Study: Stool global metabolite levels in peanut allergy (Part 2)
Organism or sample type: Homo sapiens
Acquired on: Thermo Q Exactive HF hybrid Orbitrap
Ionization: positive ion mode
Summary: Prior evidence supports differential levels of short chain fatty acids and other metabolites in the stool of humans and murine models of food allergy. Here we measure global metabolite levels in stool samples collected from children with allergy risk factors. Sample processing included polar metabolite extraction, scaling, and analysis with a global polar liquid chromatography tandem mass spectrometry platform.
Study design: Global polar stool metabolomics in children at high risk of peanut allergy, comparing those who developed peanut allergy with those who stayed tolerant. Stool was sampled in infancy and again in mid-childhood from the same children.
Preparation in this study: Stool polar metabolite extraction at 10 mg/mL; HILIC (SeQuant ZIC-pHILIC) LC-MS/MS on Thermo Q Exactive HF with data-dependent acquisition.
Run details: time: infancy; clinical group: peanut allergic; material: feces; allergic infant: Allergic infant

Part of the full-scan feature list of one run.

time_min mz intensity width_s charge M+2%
5.32 308.1706 2.1e5 35 - -
5.35 236.1170 8.6e5 14 - -
5.35 487.2855 4.6e5 26 - -
5.35 224.1032 4.2e5 19 - -
5.35 474.2460 4.0e5 38 - -
5.35 304.1880 3.7e5 13 - -
5.35 256.1282 2.4e5 35 - -
5.35 252.1167 2.3e5 24 - -
5.35 334.1956 2.3e5 27 - -
5.35 184.0970 1.6e5 19 - -
5.37 247.1115 7.7e5 9 - -
5.37 249.1534 7.3e5 16 - -
5.37 206.0928 5.5e5 28 - -
5.37 214.1074 4.1e5 28 - -
5.37 132.1024 3.8e5 24 - -
5.37 294.1461 2.5e5 34 - -
5.37 423.2014 2.5e5 9 - -
5.37 268.0736 2.5e5 5 - -
5.37 147.0768 2.2e5 14 - -
5.37 365.1903 1.8e5 50 - -
5.37 280.1168 1.8e5 23 - -
5.40 440.2488 8.3e5 28 1 -
5.40 426.2328 6.1e5 25 - -
5.40 212.0466 4.8e5 22 - -
5.40 263.1401 4.8e5 12 - -
5.40 286.1386 4.7e5 45 - -
5.40 299.1307 2.9e5 39 - -
5.40 370.1591 2.5e5 20 - -
5.40 89.1079 2.1e5 12 - -
5.40 256.1302 2.1e5 40 - -
5.40 135.0552 2.1e5 9 - -
5.40 379.1966 2.0e5 23 - -
5.40 490.2275 1.9e5 25 - -
5.40 208.0611 1.5e5 9 - -
5.40 306.1326 1.4e5 23 - -
5.42 213.1004 6.6e5 22 - -
5.42 212.1584 5.2e5 23 - -
5.42 414.2328 4.0e5 20 1 -
5.42 444.2433 3.8e5 20 1 -
5.42 267.0823 3.7e5 24 - -
